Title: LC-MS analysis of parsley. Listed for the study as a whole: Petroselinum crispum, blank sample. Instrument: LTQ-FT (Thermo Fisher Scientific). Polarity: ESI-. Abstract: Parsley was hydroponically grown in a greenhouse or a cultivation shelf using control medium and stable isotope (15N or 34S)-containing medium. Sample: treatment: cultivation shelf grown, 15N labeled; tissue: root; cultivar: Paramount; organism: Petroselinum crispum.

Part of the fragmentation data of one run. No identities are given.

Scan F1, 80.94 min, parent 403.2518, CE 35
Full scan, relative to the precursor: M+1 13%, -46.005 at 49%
ABUNDANT (33-100%): 339.275, 357.234, 359.317
LESS ABUNDANT (8-33%): 273.229, 371.089, 385.279, 387.451
LOW ABUNDANCE (0-8%): 249.258, 341.255, 343.210

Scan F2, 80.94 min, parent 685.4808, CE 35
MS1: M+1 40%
ABUNDANT (33-100%): 255.230, 279.299
LESS ABUNDANT (8-33%): 423.452
LOW ABUNDANCE (0-8%): 326.861, 358.689, 625.156, 638.961, 649.566, 667.986, 676.879

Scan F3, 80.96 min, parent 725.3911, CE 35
ABUNDANT (33-100%): 391.293, 553.458, 679.362
LESS ABUNDANT (8-33%): 223.026, 241.086, 297.177, 468.900, 531.418, 571.534, 681.311

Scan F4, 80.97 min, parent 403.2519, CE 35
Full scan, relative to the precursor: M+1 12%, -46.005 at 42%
ABUNDANT (33-100%): 339.280, 357.224, 359.276, 385.251
LESS ABUNDANT (8-33%): 299.203, 375.093, 380.997, 387.313
LOW ABUNDANCE (0-8%): 313.091, 341.287

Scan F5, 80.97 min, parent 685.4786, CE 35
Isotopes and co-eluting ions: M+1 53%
ABUNDANT (33-100%): 279.246
LESS ABUNDANT (8-33%): 423.404
LOW ABUNDANCE (0-8%): 309.932, 447.360, 455.007, 584.887, 593.241, 640.984, 646.234, 667.471

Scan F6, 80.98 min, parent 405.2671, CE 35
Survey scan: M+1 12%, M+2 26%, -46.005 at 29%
ABUNDANT (33-100%): 341.344, 359.262
LESS ABUNDANT (8-33%): 361.290, 387.292
LOW ABUNDANCE (0-8%): 277.334, 345.150, 386.664, 387.913

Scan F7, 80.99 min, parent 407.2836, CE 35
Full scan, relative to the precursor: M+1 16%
ABUNDANT (33-100%): 389.350
LESS ABUNDANT (8-33%): 343.421, 361.334
LOW ABUNDANCE (0-8%): 311.141, 375.327

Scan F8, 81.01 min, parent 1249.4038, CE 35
ABUNDANT (33-100%): 937.485, 1129.220
LESS ABUNDANT (8-33%): 625.287, 936.845, 991.371, 1085.280, 1110.409, 1111.399
LOW ABUNDANCE (0-8%): 773.224, 990.615

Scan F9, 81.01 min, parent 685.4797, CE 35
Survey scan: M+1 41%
ABUNDANT (33-100%): 255.292, 423.383
LESS ABUNDANT (8-33%): 503.805, 589.346, 623.209, 667.577
LOW ABUNDANCE (0-8%): 544.121, 545.417, 550.302, 676.666

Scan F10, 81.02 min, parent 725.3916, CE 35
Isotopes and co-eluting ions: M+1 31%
ABUNDANT (33-100%): 391.258, 553.463, 554.519, 680.402
LESS ABUNDANT (8-33%): 241.062, 256.244, 297.142, 392.168, 571.428, 679.401

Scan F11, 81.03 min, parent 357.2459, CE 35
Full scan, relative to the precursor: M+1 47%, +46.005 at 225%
ABUNDANT (33-100%): 339.268
LESS ABUNDANT (8-33%): 285.258, 323.312, 341.293
LOW ABUNDANCE (0-8%): 215.135, 257.271, 293.211, 299.249, 313.133, 321.258

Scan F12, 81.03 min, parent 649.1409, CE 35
ABUNDANT (33-100%): 605.275, 631.331
LESS ABUNDANT (8-33%): 230.995, 326.268, 389.736, 399.363, 485.184, 602.925
LOW ABUNDANCE (0-8%): 547.429, 634.248

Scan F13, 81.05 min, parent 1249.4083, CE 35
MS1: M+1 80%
ABUNDANT (33-100%): 937.282, 1129.212
LESS ABUNDANT (8-33%): 625.306, 965.439, 991.399, 1057.231, 1085.353, 1110.529, 1111.372, 1128.194

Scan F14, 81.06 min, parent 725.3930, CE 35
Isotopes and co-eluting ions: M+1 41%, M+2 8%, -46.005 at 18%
ABUNDANT (33-100%): 255.305, 391.309, 553.387, 679.387, 680.381
LESS ABUNDANT (8-33%): 223.082, 241.103, 296.990, 554.498, 571.441

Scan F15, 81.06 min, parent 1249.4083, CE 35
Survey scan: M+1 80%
ABUNDANT (33-100%): 937.325, 938.372, 1111.412, 1129.221, 1130.276
LESS ABUNDANT (8-33%): 625.143, 991.154, 1057.495, 1085.445, 1112.553

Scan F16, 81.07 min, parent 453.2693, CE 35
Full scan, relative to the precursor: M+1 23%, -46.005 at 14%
ABUNDANT (33-100%): 407.379
LOW ABUNDANCE (0-8%): 435.340

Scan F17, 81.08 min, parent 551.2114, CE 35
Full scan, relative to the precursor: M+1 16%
ABUNDANT (33-100%): 389.206, 507.260
LESS ABUNDANT (8-33%): 375.259, 455.205, 475.039, 518.411, 533.354
LOW ABUNDANCE (0-8%): 201.945, 344.980, 519.139

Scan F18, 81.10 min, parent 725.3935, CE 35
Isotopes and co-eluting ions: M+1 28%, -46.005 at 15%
ABUNDANT (33-100%): 255.284, 391.333, 553.374, 679.335, 680.264
LESS ABUNDANT (8-33%): 223.093, 241.018, 297.188, 469.241, 571.421

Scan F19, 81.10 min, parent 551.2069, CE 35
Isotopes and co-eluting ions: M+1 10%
ABUNDANT (33-100%): 389.219, 507.138
LESS ABUNDANT (8-33%): 357.218, 375.160, 455.362, 474.781, 475.522, 533.297
LOW ABUNDANCE (0-8%): 219.757, 291.147

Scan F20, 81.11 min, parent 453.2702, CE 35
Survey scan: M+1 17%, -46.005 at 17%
ABUNDANT (33-100%): 407.419
LOW ABUNDANCE (0-8%): 435.168

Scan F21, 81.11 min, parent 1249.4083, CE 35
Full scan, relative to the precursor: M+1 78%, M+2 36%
ABUNDANT (33-100%): 937.361, 1110.365, 1129.212
LESS ABUNDANT (8-33%): 625.295, 1084.307, 1085.212, 1111.481, 1128.375
LOW ABUNDANCE (0-8%): 745.203, 991.341

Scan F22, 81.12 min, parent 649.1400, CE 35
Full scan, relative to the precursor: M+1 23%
ABUNDANT (33-100%): 605.238
LESS ABUNDANT (8-33%): 602.720, 603.339, 631.326
LOW ABUNDANCE (0-8%): 353.195, 411.451, 503.496, 507.288, 612.468, 634.292

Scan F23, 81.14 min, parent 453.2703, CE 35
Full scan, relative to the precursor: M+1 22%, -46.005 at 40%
ABUNDANT (33-100%): 407.352
LOW ABUNDANCE (0-8%): 435.147

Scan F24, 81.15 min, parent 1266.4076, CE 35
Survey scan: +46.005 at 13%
ABUNDANT (33-100%): 937.760, 1128.368, 1146.171
LESS ABUNDANT (8-33%): 492.096, 701.034, 938.425, 1103.921, 1129.240, 1206.904, 1229.546

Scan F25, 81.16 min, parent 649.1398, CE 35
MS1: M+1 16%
ABUNDANT (33-100%): 605.285
LESS ABUNDANT (8-33%): 529.205, 602.662, 613.597, 630.726
LOW ABUNDANCE (0-8%): 441.271, 485.299, 583.263, 612.282, 634.040

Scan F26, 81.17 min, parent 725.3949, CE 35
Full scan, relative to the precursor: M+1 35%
ABUNDANT (33-100%): 680.108, 681.361
LESS ABUNDANT (8-33%): 256.297, 297.146, 298.215, 351.238, 407.218, 554.441, 709.068, 709.997

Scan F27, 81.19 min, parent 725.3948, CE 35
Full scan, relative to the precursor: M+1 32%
ABUNDANT (33-100%): 681.382
LESS ABUNDANT (8-33%): 241.042, 449.293, 533.354, 551.059, 572.408, 680.082, 680.731, 708.914, 709.704

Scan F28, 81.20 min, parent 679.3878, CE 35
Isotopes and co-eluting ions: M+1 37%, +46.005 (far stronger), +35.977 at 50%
ABUNDANT (33-100%): 397.166
LESS ABUNDANT (8-33%): 415.274
LOW ABUNDANCE (0-8%): 235.036, 253.126, 287.242, 305.120, 323.137, 632.923, 635.252, 661.225

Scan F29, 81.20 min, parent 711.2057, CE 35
ABUNDANT (33-100%): 679.170
LESS ABUNDANT (8-33%): 487.236, 559.083, 651.227
LOW ABUNDANCE (0-8%): 515.127, 517.342, 525.212, 597.935, 621.277, 626.538

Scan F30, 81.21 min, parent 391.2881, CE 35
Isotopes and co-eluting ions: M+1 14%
ABUNDANT (33-100%): 345.317
LESS ABUNDANT (8-33%): 347.343, 372.810, 373.459
LOW ABUNDANCE (0-8%): 273.264, 288.940, 329.266, 337.164, 355.298, 375.447

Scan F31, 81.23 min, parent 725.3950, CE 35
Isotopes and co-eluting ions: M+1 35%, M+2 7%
ABUNDANT (33-100%): 680.600, 681.479
LESS ABUNDANT (8-33%): 241.164, 397.105, 551.493, 553.459, 554.534, 679.809, 690.827, 712.560

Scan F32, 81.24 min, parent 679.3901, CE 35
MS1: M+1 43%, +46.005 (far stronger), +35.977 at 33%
ABUNDANT (33-100%): 397.231
LESS ABUNDANT (8-33%): 415.347
LOW ABUNDANCE (0-8%): 235.074, 287.117, 304.901, 661.357

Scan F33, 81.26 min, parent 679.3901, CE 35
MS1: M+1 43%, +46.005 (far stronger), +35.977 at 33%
ABUNDANT (33-100%): 397.173, 398.247
LESS ABUNDANT (8-33%): 235.280, 236.121, 415.326, 416.251, 634.228
LOW ABUNDANCE (0-8%): 328.177, 472.492, 636.134

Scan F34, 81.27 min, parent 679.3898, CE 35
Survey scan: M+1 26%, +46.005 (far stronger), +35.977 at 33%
ABUNDANT (33-100%): 397.189, 415.346
LESS ABUNDANT (8-33%): 235.013, 305.088
LOW ABUNDANCE (0-8%): 253.167, 287.090, 635.411, 661.833

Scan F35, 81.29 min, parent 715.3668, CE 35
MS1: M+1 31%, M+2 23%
ABUNDANT (33-100%): 397.114, 679.349
LESS ABUNDANT (8-33%): 415.249, 600.727
LOW ABUNDANCE (0-8%): 473.396, 559.358, 642.602, 668.697, 697.678, 701.296

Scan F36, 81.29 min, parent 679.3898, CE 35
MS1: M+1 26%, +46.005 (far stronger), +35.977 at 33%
ABUNDANT (33-100%): 397.179, 398.291, 415.384, 416.215
LESS ABUNDANT (8-33%): 235.276, 236.204, 305.174, 408.071, 636.183
LOW ABUNDANCE (0-8%): 486.362

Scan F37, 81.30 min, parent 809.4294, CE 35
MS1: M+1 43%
ABUNDANT (33-100%): 679.159, 763.154, 765.628
LESS ABUNDANT (8-33%): 523.685, 643.430, 757.216, 763.758, 764.481, 770.138, 790.400

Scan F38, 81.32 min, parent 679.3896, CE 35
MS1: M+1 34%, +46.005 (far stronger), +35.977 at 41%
ABUNDANT (33-100%): 397.275, 398.184, 416.156
LESS ABUNDANT (8-33%): 236.014, 305.216, 415.280
LOW ABUNDANCE (0-8%): 235.039, 288.290, 506.500, 597.328

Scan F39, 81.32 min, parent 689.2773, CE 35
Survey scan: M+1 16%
ABUNDANT (33-100%): 359.140, 601.318
LESS ABUNDANT (8-33%): 645.389
LOW ABUNDANCE (0-8%): 341.090, 447.227, 602.450, 629.436, 671.390

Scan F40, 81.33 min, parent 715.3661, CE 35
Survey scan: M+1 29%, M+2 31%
ABUNDANT (33-100%): 397.208, 678.709, 679.376
LESS ABUNDANT (8-33%): 415.187, 561.513, 659.384
LOW ABUNDANCE (0-8%): 684.438, 687.442, 697.402, 699.973

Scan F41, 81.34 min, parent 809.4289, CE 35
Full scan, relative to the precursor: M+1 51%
ABUNDANT (33-100%): 679.349, 763.118
LESS ABUNDANT (8-33%): 387.095, 397.120, 478.808, 717.039, 718.014, 737.346, 765.172, 785.883

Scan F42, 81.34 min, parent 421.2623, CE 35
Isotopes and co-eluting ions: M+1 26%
ABUNDANT (33-100%): 301.357, 357.295, 375.021, 403.295
LESS ABUNDANT (8-33%): 325.310, 339.373, 377.250
LOW ABUNDANCE (0-8%): 295.333, 321.066, 385.310

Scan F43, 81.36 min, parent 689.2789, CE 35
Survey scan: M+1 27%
ABUNDANT (33-100%): 359.179, 601.441
LESS ABUNDANT (8-33%): 645.537
LOW ABUNDANCE (0-8%): 329.262, 341.234, 447.112, 642.958

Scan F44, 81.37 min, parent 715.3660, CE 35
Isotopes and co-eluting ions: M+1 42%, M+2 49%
ABUNDANT (33-100%): 397.308, 679.242
LESS ABUNDANT (8-33%): 415.172, 669.242, 671.151, 682.803, 693.190
LOW ABUNDANCE (0-8%): 513.965, 653.570, 696.306

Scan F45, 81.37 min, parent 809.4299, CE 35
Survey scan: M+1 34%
ABUNDANT (33-100%): 397.286, 679.354, 763.278, 765.400, 777.452
LESS ABUNDANT (8-33%): 478.295, 633.333, 669.458, 761.188, 791.461

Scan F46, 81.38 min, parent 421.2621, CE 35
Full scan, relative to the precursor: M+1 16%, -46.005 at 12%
ABUNDANT (33-100%): 301.318, 357.365, 375.208, 377.217
LESS ABUNDANT (8-33%): 325.221, 339.334, 341.299, 359.377, 389.038, 403.255

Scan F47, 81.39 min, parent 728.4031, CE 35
ABUNDANT (33-100%): 682.251
LESS ABUNDANT (8-33%): 297.257, 398.244, 415.355, 463.906, 554.705, 566.551, 679.147, 681.321, 709.661

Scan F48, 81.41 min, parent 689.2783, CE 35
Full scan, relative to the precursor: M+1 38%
ABUNDANT (33-100%): 359.279, 601.384
LESS ABUNDANT (8-33%): 341.237, 447.144, 645.390
LOW ABUNDANCE (0-8%): 523.307, 627.466, 642.578, 670.995

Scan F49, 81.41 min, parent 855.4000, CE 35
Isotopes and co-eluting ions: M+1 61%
ABUNDANT (33-100%): 309.063, 524.113, 580.691, 808.500
LESS ABUNDANT (8-33%): 793.731, 795.932, 809.675, 810.998, 823.307, 837.161

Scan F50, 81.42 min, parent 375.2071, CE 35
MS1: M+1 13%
ABUNDANT (33-100%): 305.371, 347.387, 357.325
LESS ABUNDANT (8-33%): 223.217, 291.300, 329.358
LOW ABUNDANCE (0-8%): 245.263, 247.222, 289.145, 331.229

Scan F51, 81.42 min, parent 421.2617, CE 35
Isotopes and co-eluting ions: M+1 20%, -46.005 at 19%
ABUNDANT (33-100%): 301.319, 339.336, 357.310, 375.064
LESS ABUNDANT (8-33%): 321.057, 325.367, 343.143, 377.313, 389.469, 403.383

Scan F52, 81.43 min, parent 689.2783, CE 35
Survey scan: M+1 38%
ABUNDANT (33-100%): 359.186, 360.240, 601.468, 602.355
LESS ABUNDANT (8-33%): 341.145, 646.535
LOW ABUNDANCE (0-8%): 342.046, 447.167, 605.920, 645.341

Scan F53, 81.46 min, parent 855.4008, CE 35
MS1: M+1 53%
ABUNDANT (33-100%): 309.261, 809.442, 810.428, 837.112
LESS ABUNDANT (8-33%): 299.253, 549.272, 645.461, 677.449, 758.512, 759.434

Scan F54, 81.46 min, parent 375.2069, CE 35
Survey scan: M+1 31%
ABUNDANT (33-100%): 305.355, 347.284, 357.331
LESS ABUNDANT (8-33%): 223.134, 291.245, 329.292
LOW ABUNDANCE (0-8%): 205.107, 245.287, 313.128, 331.310

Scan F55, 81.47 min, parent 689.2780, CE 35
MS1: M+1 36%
ABUNDANT (33-100%): 359.124, 601.261, 602.317
LESS ABUNDANT (8-33%): 341.185, 360.239, 643.836
LOW ABUNDANCE (0-8%): 342.212, 447.216, 645.514, 646.422

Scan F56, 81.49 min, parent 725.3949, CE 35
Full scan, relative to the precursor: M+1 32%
ABUNDANT (33-100%): 679.258
LOW ABUNDANCE (0-8%): 391.454, 397.247, 415.188, 553.431

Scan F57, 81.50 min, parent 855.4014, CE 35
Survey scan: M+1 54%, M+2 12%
ABUNDANT (33-100%): 309.096, 808.388
LESS ABUNDANT (8-33%): 735.543, 767.105, 779.976, 781.023, 809.421, 818.491, 826.367, 837.305

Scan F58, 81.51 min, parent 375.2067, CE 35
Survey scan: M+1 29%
ABUNDANT (33-100%): 305.254, 347.285, 357.323
LESS ABUNDANT (8-33%): 223.095, 291.285, 329.326
LOW ABUNDANCE (0-8%): 245.182, 247.297, 331.251, 356.432

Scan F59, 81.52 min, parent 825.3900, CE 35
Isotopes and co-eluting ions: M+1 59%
ABUNDANT (33-100%): 275.162, 309.138
LESS ABUNDANT (8-33%): 257.300, 291.226, 447.391, 549.757, 575.657, 756.320, 779.891, 781.347

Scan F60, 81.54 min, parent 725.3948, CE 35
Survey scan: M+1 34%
ABUNDANT (33-100%): 679.328
LESS ABUNDANT (8-33%): 397.271
LOW ABUNDANCE (0-8%): 531.506, 553.391, 681.682

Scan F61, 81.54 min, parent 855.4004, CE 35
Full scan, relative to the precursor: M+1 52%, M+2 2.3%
ABUNDANT (33-100%): 309.229, 794.018, 810.025, 812.646, 837.202
LESS ABUNDANT (8-33%): 478.461, 541.881, 580.550, 809.000, 842.111

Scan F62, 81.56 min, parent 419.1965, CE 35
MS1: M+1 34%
ABUNDANT (33-100%): 375.248, 387.223
LOW ABUNDANCE (0-8%): 290.869, 347.338, 355.323, 357.274, 373.064

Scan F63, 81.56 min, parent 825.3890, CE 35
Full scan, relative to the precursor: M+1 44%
ABUNDANT (33-100%): 275.165, 309.152, 549.613, 781.276, 807.262
LESS ABUNDANT (8-33%): 515.390, 533.655, 729.554, 779.328, 793.101

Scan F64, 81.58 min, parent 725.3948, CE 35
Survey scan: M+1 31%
ABUNDANT (33-100%): 679.319
LOW ABUNDANCE (0-8%): 391.294, 397.141, 415.302, 553.364, 571.331, 707.378

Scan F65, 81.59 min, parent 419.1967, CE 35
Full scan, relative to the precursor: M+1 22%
ABUNDANT (33-100%): 375.353, 387.286
LESS ABUNDANT (8-33%): 401.397
LOW ABUNDANCE (0-8%): 279.245, 291.237, 355.218, 357.338, 373.218, 400.666, 413.302

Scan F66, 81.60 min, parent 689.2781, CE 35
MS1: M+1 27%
ABUNDANT (33-100%): 359.152, 601.337, 602.352
LESS ABUNDANT (8-33%): 360.154, 645.544, 646.462
LOW ABUNDANCE (0-8%): 341.244, 342.181, 447.168, 657.239

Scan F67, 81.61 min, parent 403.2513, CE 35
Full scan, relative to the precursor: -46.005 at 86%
ABUNDANT (33-100%): 339.303, 357.278, 385.282
LESS ABUNDANT (8-33%): 273.245, 359.190, 387.339
LOW ABUNDANCE (0-8%): 275.210, 289.146, 291.320, 369.286

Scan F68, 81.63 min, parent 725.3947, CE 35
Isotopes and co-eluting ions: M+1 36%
ABUNDANT (33-100%): 679.252, 680.402
LESS ABUNDANT (8-33%): 240.996, 391.264, 553.792, 571.505
LOW ABUNDANCE (0-8%): 550.210, 554.627, 665.824, 685.374

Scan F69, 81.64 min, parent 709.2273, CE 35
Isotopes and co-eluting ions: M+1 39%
ABUNDANT (33-100%): 471.335, 515.249
LOW ABUNDANCE (0-8%): 485.354, 514.552, 663.171, 677.230, 686.992, 690.549

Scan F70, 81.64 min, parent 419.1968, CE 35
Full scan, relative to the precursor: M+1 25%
ABUNDANT (33-100%): 375.345, 387.236
LESS ABUNDANT (8-33%): 373.307, 401.297
LOW ABUNDANCE (0-8%): 273.115, 291.274, 327.353, 355.081, 400.181

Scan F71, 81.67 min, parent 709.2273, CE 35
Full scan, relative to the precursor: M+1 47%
ABUNDANT (33-100%): 471.342, 515.136
LOW ABUNDANCE (0-8%): 456.427, 662.803

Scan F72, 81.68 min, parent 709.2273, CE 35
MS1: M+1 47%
ABUNDANT (33-100%): 471.312, 472.247, 515.066, 516.149
LOW ABUNDANCE (0-8%): 279.244, 390.978, 609.044, 674.653, 687.077, 692.411

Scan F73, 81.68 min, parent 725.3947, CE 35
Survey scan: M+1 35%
ABUNDANT (33-100%): 391.299, 553.487, 679.238, 679.859, 680.480
LESS ABUNDANT (8-33%): 241.047, 259.315, 532.286, 543.927, 554.570

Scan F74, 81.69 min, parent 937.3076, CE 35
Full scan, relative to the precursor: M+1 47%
ABUNDANT (33-100%): 799.384
LOW ABUNDANCE (0-8%): 661.393

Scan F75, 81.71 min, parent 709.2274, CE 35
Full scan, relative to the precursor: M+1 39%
ABUNDANT (33-100%): 471.292, 515.149

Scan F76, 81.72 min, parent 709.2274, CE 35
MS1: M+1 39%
ABUNDANT (33-100%): 471.298, 472.363, 515.036, 516.202
LOW ABUNDANCE (0-8%): 674.038, 691.312

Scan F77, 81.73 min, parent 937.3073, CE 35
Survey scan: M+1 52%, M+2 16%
ABUNDANT (33-100%): 799.329
LOW ABUNDANCE (0-8%): 661.248

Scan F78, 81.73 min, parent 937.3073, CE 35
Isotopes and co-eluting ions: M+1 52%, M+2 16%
ABUNDANT (33-100%): 799.314, 800.387
LESS ABUNDANT (8-33%): 662.358
LOW ABUNDANCE (0-8%): 661.351

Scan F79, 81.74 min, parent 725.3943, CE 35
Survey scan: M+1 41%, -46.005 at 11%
ABUNDANT (33-100%): 223.099, 241.040, 553.482, 554.422, 680.208
LESS ABUNDANT (8-33%): 255.180, 297.125, 572.497, 629.895, 682.239

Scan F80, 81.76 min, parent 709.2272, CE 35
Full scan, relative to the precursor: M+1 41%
ABUNDANT (33-100%): 471.301, 472.415, 515.110
LESS ABUNDANT (8-33%): 516.144
LOW ABUNDANCE (0-8%): 664.119

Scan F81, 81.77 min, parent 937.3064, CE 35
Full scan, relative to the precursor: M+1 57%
ABUNDANT (33-100%): 799.327
LESS ABUNDANT (8-33%): 661.360

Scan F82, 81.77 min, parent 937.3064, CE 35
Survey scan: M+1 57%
ABUNDANT (33-100%): 799.363, 800.367
LOW ABUNDANCE (0-8%): 661.286, 662.334

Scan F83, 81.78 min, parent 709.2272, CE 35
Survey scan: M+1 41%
ABUNDANT (33-100%): 471.309, 472.403, 473.325, 515.069, 516.079, 517.130
LESS ABUNDANT (8-33%): 531.265, 651.145, 679.415, 702.182

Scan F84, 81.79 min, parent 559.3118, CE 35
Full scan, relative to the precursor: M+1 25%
ABUNDANT (33-100%): 278.257, 514.157
LESS ABUNDANT (8-33%): 277.248
LOW ABUNDANCE (0-8%): 242.922, 254.267, 454.844, 516.469, 524.083, 542.396, 544.141

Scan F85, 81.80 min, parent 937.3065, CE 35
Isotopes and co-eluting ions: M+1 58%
ABUNDANT (33-100%): 799.323, 800.340
LESS ABUNDANT (8-33%): 661.311
LOW ABUNDANCE (0-8%): 662.432

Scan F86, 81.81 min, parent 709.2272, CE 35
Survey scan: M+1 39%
ABUNDANT (33-100%): 472.368, 473.356, 516.315, 517.213
LESS ABUNDANT (8-33%): 471.235, 515.382, 679.147
LOW ABUNDANCE (0-8%): 373.244, 469.334, 680.007

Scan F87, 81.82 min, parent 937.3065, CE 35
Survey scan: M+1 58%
ABUNDANT (33-100%): 800.347, 801.339
LESS ABUNDANT (8-33%): 799.307
LOW ABUNDANCE (0-8%): 661.743, 662.564, 663.512

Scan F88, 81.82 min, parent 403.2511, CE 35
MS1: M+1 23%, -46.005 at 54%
ABUNDANT (33-100%): 273.197, 339.294, 357.201, 359.320, 385.226
LESS ABUNDANT (8-33%): 367.259
LOW ABUNDANCE (0-8%): 169.056, 239.224, 255.264, 315.371

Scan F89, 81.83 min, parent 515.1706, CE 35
ABUNDANT (33-100%): 193.086, 471.269, 479.202
LESS ABUNDANT (8-33%): 273.182, 335.113, 469.344, 483.110, 496.699, 497.423, 500.236

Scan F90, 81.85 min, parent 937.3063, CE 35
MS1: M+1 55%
ABUNDANT (33-100%): 799.539, 800.394, 801.262
LESS ABUNDANT (8-33%): 662.489, 663.337
LOW ABUNDANCE (0-8%): 661.519, 774.480

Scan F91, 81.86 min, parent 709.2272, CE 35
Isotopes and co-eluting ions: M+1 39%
ABUNDANT (33-100%): 472.422, 473.252, 515.417, 516.213, 517.185
LESS ABUNDANT (8-33%): 468.929, 471.499, 691.952, 693.068, 695.538

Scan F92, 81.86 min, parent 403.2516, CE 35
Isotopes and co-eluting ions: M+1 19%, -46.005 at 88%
ABUNDANT (33-100%): 273.188, 339.287, 357.220, 359.323
LESS ABUNDANT (8-33%): 385.299, 387.714
LOW ABUNDANCE (0-8%): 290.043, 291.016, 341.113, 346.767

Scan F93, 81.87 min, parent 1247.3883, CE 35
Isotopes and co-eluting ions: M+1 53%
ABUNDANT (33-100%): 935.323, 1083.260, 1099.264, 1127.161
LESS ABUNDANT (8-33%): 625.206, 771.412, 989.364, 1055.323, 1109.297
LOW ABUNDANCE (0-8%): 601.283

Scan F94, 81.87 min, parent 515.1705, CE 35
ABUNDANT (33-100%): 193.142, 471.192, 497.186
LESS ABUNDANT (8-33%): 307.181, 443.370, 447.203, 456.332, 469.434, 483.156, 500.413

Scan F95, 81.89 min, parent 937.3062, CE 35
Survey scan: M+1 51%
ABUNDANT (33-100%): 800.407, 801.326
LESS ABUNDANT (8-33%): 662.371, 799.407
LOW ABUNDANCE (0-8%): 661.254, 663.498

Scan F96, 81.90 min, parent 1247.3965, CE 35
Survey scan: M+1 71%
ABUNDANT (33-100%): 935.257, 1127.234
LESS ABUNDANT (8-33%): 771.436, 815.298, 891.294, 989.188, 1083.111, 1099.404, 1109.282
LOW ABUNDANCE (0-8%): 753.342

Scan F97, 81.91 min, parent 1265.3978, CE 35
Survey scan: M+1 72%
ABUNDANT (33-100%): 1127.380
LESS ABUNDANT (8-33%): 815.358, 989.317, 1101.207
LOW ABUNDANCE (0-8%): 856.529, 932.634, 1083.397, 1113.515, 1145.330, 1197.751

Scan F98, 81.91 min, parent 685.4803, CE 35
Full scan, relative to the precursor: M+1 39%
ABUNDANT (33-100%): 279.275
LESS ABUNDANT (8-33%): 423.381
LOW ABUNDANCE (0-8%): 513.390, 551.392, 640.938, 649.489, 653.609, 657.557, 667.071, 675.319

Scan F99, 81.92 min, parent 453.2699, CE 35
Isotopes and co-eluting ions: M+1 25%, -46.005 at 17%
ABUNDANT (33-100%): 407.412
LOW ABUNDANCE (0-8%): 409.005, 435.312

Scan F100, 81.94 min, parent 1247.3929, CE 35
ABUNDANT (33-100%): 935.325, 1127.364
LESS ABUNDANT (8-33%): 771.295, 815.119, 907.356, 963.162, 1083.282, 1099.401, 1108.727, 1109.434
